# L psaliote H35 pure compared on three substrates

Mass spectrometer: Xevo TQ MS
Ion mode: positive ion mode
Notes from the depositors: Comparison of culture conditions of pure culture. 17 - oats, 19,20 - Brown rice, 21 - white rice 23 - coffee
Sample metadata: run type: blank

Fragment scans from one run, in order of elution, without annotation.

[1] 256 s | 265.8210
83.964 <18>, 101.949 <18>, 133.923 <17>, 137.978 <19>, 140.980 <18>, 142.943 <31>, 151.924 <100>, 168.867 <18>, 168.887 <21>, 173.131 <21>, 177.168 <51>, 179.926 <22>, 180.052 <22>, 182.961 <39>, 183.903 <17>, 184.868 <19>, 184.926 <19>, 185.979 <33>, 192.031 <34>, 208.045 <20>, 209.073 <18>, 211.108 <30>, 223.973 <21>, 224.120 <32>, 224.151 <18>, 225.103 <17>, 225.152 <23>, 227.121 <17>, 228.028 <19>, 228.232 <44>, 229.862 <23>, 230.868 <36>, 250.121 <18>, 251.182 <31>

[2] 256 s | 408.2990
141.973 <33>, 155.984 <55>, 159.119 <18>, 170.005 <50>, 184.014 <36>, 195.075 <20>, 198.036 <61>, 212.047 <63>, 224.053 <19>, 226.067 <59>, 230.165 <22>, 240.080 <100>, 252.182 <29>, 254.095 <43>, 268.109 <43>, 271.204 <23>, 283.216 <27>, 306.123 <19>, 309.764 <20>, 310.148 <29>, 310.165 <18>, 312.065 <21>, 319.919 <28>, 324.136 <20>, 325.142 <23>, 327.206 <28>, 327.220 <22>, 328.144 <24>, 328.174 <32>, 329.826 <34>, 331.998 <19>, 350.017 <35>, 368.233 <52>, 370.988 <22>, 393.278 <28>, 408.302 <24>

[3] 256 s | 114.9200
90.032 <100>, 108.975 <16>

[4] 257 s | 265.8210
124.987 <22>, 133.099 <18>, 151.925 <75>, 161.914 <15>, 165.067 <16>, 167.107 <19>, 175.015 <13>, 181.159 <17>, 183.923 <12>, 184.864 <34>, 184.880 <26>, 187.043 <16>, 195.119 <15>, 202.883 <22>, 202.897 <12>, 202.926 <20>, 211.122 <16>, 221.095 <13>, 223.908 <82>, 224.023 <16>, 224.044 <24>, 224.907 <13>, 225.017 <15>, 225.047 <13>, 225.163 <12>, 225.186 <14>, 228.232 <100>, 247.108 <16>

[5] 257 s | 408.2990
126.986 <17>, 127.992 <28>, 141.969 <60>, 143.088 <14>, 155.985 <52>, 156.991 <18>, 158.998 <14>, 170.006 <54>, 184.016 <28>, 198.039 <29>, 198.137 <14>, 199.035 <17>, 212.052 <50>, 226.065 <28>, 240.082 <47>, 253.807 <15>, 254.097 <48>, 262.139 <18>, 268.096 <15>, 274.917 <17>, 279.105 <15>, 281.132 <17>, 281.174 <26>, 283.204 <17>, 285.172 <15>, 320.074 <13>, 322.158 <13>, 327.143 <25>, 327.217 <19>, 329.792 <19>, 345.219 <24>, 346.234 <16>, 350.021 <23>, 368.239 <100>, 369.241 <36>, 375.311 <22>

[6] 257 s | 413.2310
142.999 <24>, 153.054 <24>, 154.999 <27>, 198.962 <62>, 225.856 <30>, 227.968 <29>, 261.976 <27>, 269.793 <32>, 272.782 <27>, 274.936 <36>, 284.780 <68>, 284.802 <24>, 285.797 <24>, 286.884 <50>, 290.850 <74>, 298.967 <31>, 302.811 <31>, 303.843 <33>, 309.807 <37>, 318.019 <27>, 325.805 <29>, 331.025 <44>, 331.993 <32>, 332.043 <29>, 332.168 <25>, 333.007 <49>, 333.196 <31>, 334.020 <49>, 335.172 <41>, 335.987 <35>, 355.806 <29>, 363.030 <30>, 368.367 <100>, 370.989 <33>, 383.102 <26>, 392.142 <31>

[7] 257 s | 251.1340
93.073 <25>, 105.073 <20>, 126.095 <20>, 127.955 <12>, 142.077 <20>, 144.086 <18>, 167.867 <18>, 168.860 <20>, 169.909 <25>, 172.040 <15>, 176.010 <34>, 181.102 <18>, 183.117 <14>, 186.864 <20>, 188.014 <22>, 189.018 <13>, 192.985 <57>, 194.977 <13>, 195.109 <56>, 201.045 <62>, 209.013 <31>, 210.025 <14>, 210.987 <100>, 211.132 <12>, 211.988 <26>, 212.975 <49>, 213.884 <14>, 223.145 <14>, 236.157 <25>, 237.058 <13>, 238.123 <13>

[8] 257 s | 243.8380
85.103 <23>, 122.055 <26>, 124.085 <100>, 126.971 <18>, 140.919 <36>, 148.913 <20>, 148.991 <26>, 160.959 <18>, 161.086 <22>, 162.068 <31>, 163.010 <45>, 164.972 <25>, 174.007 <24>, 183.947 <18>, 184.117 <21>, 185.929 <32>, 188.910 <30>, 199.925 <17>, 201.048 <25>, 201.966 <17>, 202.038 <17>, 203.056 <28>, 203.096 <26>, 203.988 <48>, 204.092 <23>, 204.982 <22>, 205.921 <47>, 211.146 <18>

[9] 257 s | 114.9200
58.065 <82>, 77.036 <100>, 89.039 <72>

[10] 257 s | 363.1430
109.097 <19>, 142.976 <19>, 202.965 <18>, 205.854 <19>, 222.898 <36>, 246.117 <49>, 251.035 <63>, 251.049 <42>, 256.853 <27>, 262.972 <21>, 264.910 <43>, 265.899 <34>, 280.937 <62>, 280.981 <40>, 281.124 <100>, 281.946 <26>, 282.114 <23>, 282.877 <19>, 282.918 <77>, 282.953 <18>, 283.101 <21>, 283.898 <20>, 284.093 <46>, 284.910 <18>, 285.097 <58>, 307.112 <24>, 307.127 <24>, 308.930 <24>, 317.021 <30>, 320.183 <20>, 321.146 <21>, 321.973 <18>, 324.954 <26>, 324.976 <23>, 324.989 <32>, 326.151 <30>

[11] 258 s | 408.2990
87.981 <23>, 141.971 <100>, 155.985 <55>, 169.051 <25>, 169.997 <31>, 170.005 <27>, 173.091 <26>, 184.017 <36>, 197.892 <26>, 198.027 <60>, 212.053 <47>, 213.050 <42>, 223.141 <24>, 226.061 <70>, 226.072 <23>, 240.078 <89>, 252.076 <44>, 253.093 <32>, 254.097 <43>, 255.111 <36>, 268.120 <33>, 281.124 <24>, 282.127 <54>, 283.209 <26>, 325.144 <28>, 327.149 <36>, 327.210 <81>, 328.165 <77>, 342.133 <29>, 349.007 <42>, 366.335 <29>, 368.224 <48>, 368.240 <71>, 369.192 <32>, 371.163 <27>, 408.298 <45>

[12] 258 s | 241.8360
72.935 <21>, 101.974 <18>, 116.963 <21>, 117.932 <17>, 141.914 <20>, 142.904 <21>, 158.905 <24>, 159.022 <19>, 164.063 <24>, 165.070 <24>, 168.032 <49>, 169.085 <18>, 174.000 <22>, 178.924 <25>, 179.183 <19>, 180.092 <22>, 183.934 <70>, 199.932 <50>, 200.010 <22>, 201.047 <22>, 201.997 <34>, 202.107 <22>, 204.012 <23>, 205.181 <17>, 218.096 <27>, 227.069 <22>, 240.221 <32>, 240.234 <100>

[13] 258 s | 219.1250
55.935 <8>, 70.956 <3>, 94.967 <3>, 95.974 <20>, 96.886 <3>, 96.961 <100>, 97.962 <4>, 99.933 <3>, 100.033 <4>, 114.966 <3>, 128.949 <13>, 135.068 <4>, 135.927 <3>, 135.988 <5>, 137.988 <51>, 138.954 <9>, 138.991 <9>, 139.919 <5>, 139.962 <12>, 140.961 <9>, 141.009 <19>, 142.019 <3>, 150.068 <4>, 154.951 <2>, 158.040 <3>, 159.019 <7>, 160.066 <4>, 178.013 <3>, 178.126 <2>, 189.119 <2>, 201.046 <35>, 203.143 <3>, 204.149 <3>, 206.111 <4>, 207.033 <5>, 208.105 <3>

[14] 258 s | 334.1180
93.982 <15>, 141.962 <15>, 172.861 <100>, 181.097 <15>, 214.899 <26>, 217.862 <44>, 219.864 <24>, 221.895 <14>, 233.118 <13>, 235.937 <19>, 235.954 <23>, 248.975 <44>, 249.870 <19>, 250.858 <15>, 250.987 <20>, 251.070 <55>, 251.854 <24>, 252.816 <17>, 253.956 <25>, 253.982 <21>, 255.835 <21>, 255.860 <19>, 263.228 <14>, 270.840 <16>, 275.959 <13>, 276.959 <72>, 276.975 <67>, 277.967 <15>, 290.098 <15>, 291.858 <15>, 292.850 <29>, 294.119 <19>, 295.009 <16>, 296.977 <18>, 316.145 <15>, 327.803 <15>

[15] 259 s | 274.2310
95.966 <16>, 128.875 <20>, 133.908 <21>, 137.965 <48>, 144.863 <21>, 151.919 <15>, 152.907 <16>, 154.090 <13>, 161.101 <12>, 168.923 <18>, 170.866 <15>, 172.861 <100>, 173.873 <13>, 175.919 <34>, 176.161 <12>, 191.940 <20>, 193.028 <11>, 193.925 <53>, 193.964 <31>, 194.917 <23>, 194.969 <14>, 195.914 <89>, 199.940 <12>, 202.964 <13>, 218.927 <16>, 220.937 <13>, 221.084 <21>, 225.867 <16>, 233.170 <11>, 234.204 <14>, 234.961 <19>, 235.163 <29>, 235.184 <12>, 235.967 <12>, 236.039 <11>, 267.898 <11>

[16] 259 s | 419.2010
97.969 <5>, 135.986 <5>, 153.072 <8>, 170.003 <4>, 203.118 <4>, 251.048 <18>, 251.963 <4>, 254.899 <6>, 265.186 <4>, 265.203 <11>, 289.795 <6>, 295.119 <5>, 295.134 <4>, 307.106 <23>, 314.288 <6>, 320.810 <7>, 327.302 <4>, 335.029 <7>, 336.021 <4>, 337.180 <7>, 338.891 <5>, 340.678 <6>, 349.891 <4>, 363.166 <7>, 363.181 <11>, 364.093 <4>, 377.321 <100>, 378.326 <11>, 378.987 <4>, 379.010 <7>, 379.277 <4>, 379.316 <4>, 379.882 <5>, 381.096 <4>, 394.141 <4>, 400.990 <9>

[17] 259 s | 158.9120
76.934 <100>, 78.948 <16>, 80.935 <56>, 91.051 <20>, 110.061 <30>, 114.981 <11>, 116.985 <13>, 117.959 <38>, 117.976 <8>, 119.045 <10>, 132.079 <87>, 135.080 <22>, 157.074 <16>

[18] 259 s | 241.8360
95.085 <23>, 114.955 <30>, 114.974 <44>, 124.896 <42>, 126.895 <32>, 137.129 <38>, 153.874 <22>, 158.959 <80>, 159.024 <100>, 159.088 <32>, 160.914 <34>, 160.964 <27>, 162.968 <22>, 163.003 <53>, 168.029 <38>, 173.996 <26>, 177.032 <58>, 178.928 <24>, 181.919 <24>, 183.933 <61>, 191.010 <26>, 194.904 <30>, 197.132 <33>, 199.922 <34>, 199.985 <22>, 201.047 <39>, 203.172 <26>, 215.057 <24>, 217.133 <32>, 232.900 <29>, 240.228 <52>

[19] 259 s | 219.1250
55.933 <2>, 55.942 <3>, 87.964 <4>, 88.968 <3>, 95.967 <6>, 95.974 <21>, 96.961 <100>, 97.961 <3>, 114.969 <3>, 128.949 <20>, 135.921 <6>, 135.931 <4>, 136.036 <5>, 136.929 <5>, 136.964 <5>, 137.918 <5>, 137.987 <69>, 138.956 <3>, 138.989 <4>, 139.103 <2>, 139.924 <11>, 139.963 <5>, 140.963 <4>, 141.010 <14>, 142.009 <3>, 159.021 <10>, 177.048 <2>, 179.984 <3>, 180.046 <2>, 180.114 <2>, 195.110 <4>, 201.047 <27>, 202.044 <6>, 203.046 <3>, 203.144 <5>

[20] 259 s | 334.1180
98.974 <9>, 99.086 <13>, 149.023 <10>, 172.863 <57>, 173.876 <13>, 190.869 <10>, 217.855 <18>, 219.865 <10>, 220.905 <12>, 222.063 <12>, 235.935 <17>, 236.108 <11>, 236.974 <13>, 243.213 <17>, 247.963 <10>, 248.980 <15>, 249.825 <9>, 250.895 <9>, 251.080 <22>, 251.930 <12>, 252.076 <10>, 253.084 <9>, 253.948 <11>, 254.816 <13>, 270.012 <12>, 274.969 <15>, 275.965 <15>, 276.967 <100>, 277.968 <38>, 291.847 <14>, 292.031 <14>, 293.292 <10>, 294.973 <29>, 294.994 <9>, 295.037 <10>, 308.142 <13>

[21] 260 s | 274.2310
124.088 <12>, 125.001 <17>, 128.871 <21>, 133.910 <14>, 135.116 <15>, 138.964 <10>, 144.870 <26>, 149.907 <13>, 151.919 <10>, 162.873 <11>, 170.865 <19>, 171.867 <11>, 172.860 <100>, 172.958 <18>, 173.866 <37>, 179.106 <10>, 180.086 <24>, 189.929 <10>, 190.978 <22>, 192.936 <14>, 192.952 <12>, 193.928 <17>, 193.974 <30>, 194.941 <10>, 195.910 <40>, 195.930 <12>, 196.108 <11>, 205.142 <16>, 210.904 <10>, 213.095 <10>, 213.880 <11>, 214.877 <11>, 234.956 <23>, 236.215 <13>, 256.272 <15>, 263.029 <10>

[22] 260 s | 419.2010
149.031 <5>, 153.076 <7>, 163.022 <3>, 165.979 <4>, 185.950 <3>, 251.030 <3>, 251.049 <20>, 256.829 <4>, 265.206 <5>, 267.244 <4>, 276.775 <6>, 276.929 <4>, 279.919 <3>, 282.935 <3>, 292.760 <3>, 307.108 <5>, 314.995 <3>, 315.315 <5>, 316.788 <3>, 333.047 <3>, 333.922 <3>, 334.024 <6>, 335.001 <4>, 335.029 <7>, 335.774 <4>, 336.020 <9>, 337.001 <6>, 337.185 <7>, 337.979 <3>, 357.081 <3>, 363.176 <26>, 366.033 <3>, 377.322 <100>, 378.329 <22>, 379.020 <7>, 379.099 <7>

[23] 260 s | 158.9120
98.961 <23>, 105.064 <11>, 107.004 <100>, 107.035 <7>, 117.957 <33>, 119.952 <13>, 120.981 <8>, 121.958 <8>, 122.040 <25>, 133.074 <30>

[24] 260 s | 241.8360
88.076 <24>, 96.956 <30>, 101.988 <39>, 116.947 <78>, 124.904 <38>, 126.987 <29>, 132.929 <44>, 142.902 <100>, 143.977 <25>, 146.992 <59>, 158.990 <31>, 159.024 <34>, 160.916 <37>, 162.001 <45>, 162.869 <25>, 163.059 <28>, 163.908 <24>, 165.925 <43>, 168.922 <29>, 175.031 <32>, 178.984 <28>, 183.116 <48>, 183.926 <67>, 183.941 <47>, 199.115 <32>, 199.143 <27>, 199.927 <47>, 200.080 <32>, 201.073 <50>, 204.130 <41>, 216.048 <53>, 216.182 <29>, 240.238 <49>

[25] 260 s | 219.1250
94.963 <4>, 95.973 <26>, 96.961 <100>, 97.023 <4>, 99.936 <2>, 111.966 <4>, 114.972 <4>, 118.031 <4>, 128.947 <13>, 128.958 <4>, 135.924 <9>, 137.924 <3>, 137.986 <53>, 138.992 <4>, 139.917 <5>, 139.958 <12>, 140.962 <7>, 141.011 <14>, 142.003 <3>, 149.021 <6>, 159.019 <5>, 163.034 <7>, 163.044 <3>, 170.119 <5>, 178.125 <6>, 179.034 <5>, 179.991 <3>, 181.102 <2>, 186.051 <3>, 194.072 <3>, 201.041 <17>, 201.054 <7>, 203.154 <2>, 204.081 <6>

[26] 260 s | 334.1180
127.998 <13>, 149.019 <24>, 149.028 <30>, 164.850 <21>, 172.860 <68>, 186.937 <12>, 192.053 <14>, 196.132 <22>, 218.070 <18>, 219.854 <22>, 220.973 <16>, 227.856 <14>, 235.945 <73>, 248.965 <34>, 250.019 <20>, 251.070 <31>, 251.956 <15>, 252.076 <12>, 252.825 <12>, 252.999 <16>, 253.088 <21>, 255.071 <18>, 255.839 <23>, 263.145 <16>, 266.062 <15>, 267.935 <13>, 274.104 <15>, 275.962 <30>, 276.964 <100>, 277.980 <16>, 291.076 <23>, 292.113 <23>, 293.062 <12>, 293.985 <19>, 294.978 <18>, 296.039 <15>

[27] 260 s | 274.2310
128.873 <10>, 133.914 <12>, 137.965 <20>, 144.870 <9>, 149.981 <11>, 150.099 <19>, 150.915 <20>, 151.920 <9>, 155.087 <17>, 156.059 <9>, 171.873 <10>, 172.861 <100>, 172.960 <14>, 173.867 <11>, 185.878 <8>, 191.943 <15>, 191.990 <28>, 192.956 <15>, 193.932 <35>, 195.912 <24>, 196.102 <8>, 202.049 <13>, 202.931 <9>, 207.034 <14>, 217.857 <11>, 218.117 <9>, 221.096 <8>, 221.135 <13>, 225.871 <11>, 226.872 <8>, 229.863 <12>, 232.067 <8>, 234.863 <21>, 235.179 <15>, 236.929 <9>, 245.868 <8>

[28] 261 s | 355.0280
69.071 <8>, 141.964 <18>, 149.022 <17>, 150.022 <10>, 164.873 <26>, 165.868 <6>, 166.890 <8>, 171.080 <7>, 177.060 <13>, 194.075 <11>, 196.173 <6>, 202.889 <6>, 208.837 <9>, 210.878 <15>, 210.896 <11>, 211.881 <6>, 219.931 <7>, 230.869 <9>, 230.888 <9>, 239.781 <9>, 254.869 <100>, 255.866 <26>, 256.873 <6>, 258.858 <8>, 268.078 <6>, 270.908 <9>, 271.874 <8>, 272.880 <8>, 273.879 <7>, 275.038 <9>, 275.888 <10>, 312.812 <10>, 314.117 <14>, 315.084 <16>, 317.305 <6>, 343.081 <11>

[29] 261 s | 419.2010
141.964 <6>, 153.077 <9>, 193.831 <7>, 203.876 <5>, 211.866 <5>, 215.843 <5>, 251.046 <22>, 252.925 <8>, 265.202 <17>, 274.005 <9>, 281.815 <6>, 295.849 <5>, 300.965 <5>, 307.108 <46>, 320.758 <7>, 334.992 <6>, 335.026 <19>, 335.038 <5>, 336.029 <9>, 336.170 <7>, 337.182 <17>, 346.154 <7>, 351.342 <6>, 359.031 <5>, 363.174 <32>, 364.170 <17>, 375.018 <5>, 377.323 <100>, 378.030 <7>, 378.136 <5>, 378.327 <29>, 379.005 <8>, 379.025 <7>, 379.084 <14>, 395.118 <12>, 398.658 <15>

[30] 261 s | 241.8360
114.951 <54>, 114.969 <32>, 142.907 <48>, 143.970 <24>, 146.994 <42>, 149.027 <25>, 159.020 <44>, 160.917 <57>, 160.950 <43>, 163.918 <41>, 168.026 <43>, 172.859 <36>, 176.054 <47>, 180.015 <26>, 183.934 <100>, 198.007 <31>, 199.146 <67>, 199.921 <32>, 199.936 <44>, 201.026 <36>, 201.968 <51>, 201.996 <44>, 203.015 <35>, 208.893 <36>, 211.066 <47>, 217.122 <39>

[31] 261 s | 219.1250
55.935 <2>, 70.958 <3>, 94.968 <8>, 95.973 <18>, 96.962 <100>, 97.963 <4>, 100.954 <6>, 114.977 <5>, 128.951 <18>, 135.926 <8>, 136.929 <2>, 137.923 <2>, 137.987 <49>, 138.987 <2>, 139.925 <3>, 139.963 <9>, 139.993 <2>, 140.964 <8>, 141.007 <7>, 141.016 <5>, 149.008 <6>, 149.029 <3>, 157.967 <3>, 159.019 <7>, 163.076 <2>, 164.988 <3>, 170.970 <2>, 176.999 <3>, 177.087 <5>, 177.160 <4>, 178.128 <2>, 179.029 <2>, 201.045 <18>, 205.096 <4>

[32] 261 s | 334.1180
141.958 <23>, 145.875 <13>, 149.021 <23>, 172.861 <60>, 190.874 <25>, 199.966 <15>, 214.874 <12>, 217.860 <14>, 229.952 <17>, 235.939 <25>, 248.974 <33>, 248.984 <14>, 251.073 <42>, 251.083 <15>, 252.824 <14>, 252.844 <18>, 252.961 <16>, 253.079 <17>, 254.826 <16>, 254.856 <17>, 255.058 <15>, 255.842 <46>, 272.837 <13>, 275.110 <14>, 275.968 <23>, 276.967 <100>, 277.970 <29>, 291.279 <13>, 293.113 <14>, 294.808 <16>, 294.972 <13>, 295.084 <23>, 296.023 <14>, 308.858 <20>, 316.026 <17>, 319.380 <12>

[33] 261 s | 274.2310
75.061 <17>, 128.868 <36>, 133.904 <24>, 137.965 <37>, 138.963 <17>, 144.871 <17>, 151.921 <29>, 154.903 <24>, 167.918 <21>, 172.855 <77>, 172.864 <81>, 190.869 <19>, 190.941 <32>, 191.934 <20>, 193.917 <21>, 193.933 <45>, 193.954 <24>, 195.914 <100>, 213.924 <40>, 216.871 <19>, 216.947 <29>, 225.858 <18>, 226.862 <30>, 227.858 <21>, 233.984 <22>, 234.196 <34>, 234.862 <58>, 234.958 <22>, 235.166 <62>, 235.939 <17>, 236.041 <26>, 237.062 <18>, 244.793 <17>, 246.146 <38>, 266.888 <19>, 267.886 <17>

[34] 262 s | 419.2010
98.967 <4>, 145.974 <4>, 153.076 <8>, 204.860 <4>, 243.893 <5>, 251.043 <9>, 265.067 <4>, 265.199 <26>, 280.946 <6>, 296.138 <6>, 296.804 <5>, 299.151 <4>, 307.103 <15>, 309.048 <7>, 312.068 <4>, 318.787 <5>, 332.988 <5>, 333.991 <5>, 335.024 <14>, 335.153 <7>, 337.177 <13>, 339.080 <5>, 339.209 <10>, 356.129 <5>, 363.172 <19>, 365.185 <4>, 365.861 <6>, 377.047 <4>, 377.323 <100>, 377.460 <5>, 378.309 <5>, 378.332 <15>, 379.017 <6>, 379.332 <14>, 400.132 <5>, 404.187 <4>

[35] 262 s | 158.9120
76.935 <60>, 89.043 <12>, 105.073 <42>, 117.067 <13>, 117.959 <57>, 118.073 <50>, 119.974 <15>, 120.005 <7>, 120.059 <34>, 121.987 <11>, 122.037 <85>, 134.060 <100>, 143.068 <22>, 144.963 <32>, 147.063 <19>, 157.096 <36>

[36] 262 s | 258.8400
133.006 <100>, 137.966 <72>, 139.972 <27>, 148.934 <33>, 150.972 <22>, 151.824 <17>, 156.921 <21>, 159.024 <18>, 160.912 <23>, 163.091 <17>, 168.033 <16>, 169.103 <16>, 171.859 <33>, 176.932 <62>, 178.004 <19>, 178.927 <20>, 178.962 <49>, 180.950 <19>, 189.857 <48>, 194.948 <44>, 196.996 <15>, 197.870 <46>, 199.073 <16>, 214.084 <15>, 217.041 <20>, 217.954 <20>, 217.966 <16>, 218.162 <23>, 219.055 <59>, 219.148 <18>, 229.041 <17>, 244.033 <16>, 248.064 <19>

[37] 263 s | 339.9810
141.971 <2>, 149.021 <15>, 158.967 <2>, 159.118 <3>, 170.865 <4>, 170.889 <2>, 189.865 <2>, 221.889 <4>, 221.902 <3>, 230.873 <6>, 231.993 <4>, 235.013 <2>, 240.896 <3>, 241.803 <2>, 241.888 <4>, 243.887 <3>, 256.930 <3>, 257.959 <3>, 258.850 <5>, 258.865 <9>, 259.827 <3>, 259.856 <2>, 281.893 <4>, 284.053 <3>, 292.834 <3>, 295.007 <3>, 296.260 <4>, 298.094 <4>, 298.170 <7>, 299.110 <2>, 300.064 <5>, 301.077 <100>, 302.048 <2>, 302.072 <18>, 302.094 <3>, 321.101 <4>

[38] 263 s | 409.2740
127.993 <35>, 128.068 <29>, 141.970 <74>, 155.988 <88>, 184.014 <71>, 187.114 <28>, 210.053 <27>, 226.061 <100>, 235.131 <41>, 240.065 <26>, 240.080 <78>, 252.092 <43>, 252.953 <33>, 254.090 <39>, 268.112 <56>, 284.789 <37>, 285.180 <43>, 291.063 <25>, 297.167 <61>, 301.094 <27>, 325.126 <41>, 327.073 <40>, 327.151 <28>, 327.207 <46>, 327.817 <34>, 327.968 <37>, 329.142 <35>, 329.915 <30>, 330.830 <36>, 330.884 <28>, 338.936 <39>, 353.317 <32>, 367.153 <47>, 368.243 <35>, 368.397 <32>, 391.294 <61>

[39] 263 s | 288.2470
81.072 <39>, 132.999 <60>, 141.046 <22>, 158.905 <25>, 161.920 <32>, 167.861 <44>, 168.905 <31>, 172.905 <25>, 183.089 <31>, 184.912 <19>, 186.917 <35>, 187.872 <19>, 188.902 <72>, 188.968 <22>, 189.861 <26>, 190.873 <18>, 190.904 <20>, 198.993 <24>, 201.901 <29>, 206.897 <28>, 208.891 <22>, 218.080 <26>, 219.997 <27>, 225.864 <30>, 230.861 <55>, 247.091 <57>, 247.109 <18>, 248.019 <32>, 248.039 <28>, 249.011 <39>, 249.051 <34>, 249.082 <29>, 251.017 <33>, 251.046 <100>, 265.099 <24>, 288.249 <22>

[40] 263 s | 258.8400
123.958 <13>, 132.942 <16>, 133.003 <100>, 134.966 <14>, 134.975 <20>, 135.001 <12>, 136.968 <12>, 137.966 <23>, 138.969 <14>, 140.067 <13>, 148.938 <18>, 157.099 <14>, 159.018 <25>, 168.037 <13>, 171.857 <32>, 173.077 <25>, 176.929 <21>, 177.032 <19>, 177.933 <13>, 178.910 <22>, 178.960 <29>, 189.865 <31>, 190.861 <18>, 194.944 <32>, 196.971 <25>, 197.869 <11>, 207.880 <13>, 217.040 <11>, 217.868 <10>, 217.949 <24>, 217.992 <13>, 219.055 <80>, 219.150 <10>, 219.958 <16>, 219.989 <37>, 239.899 <12>
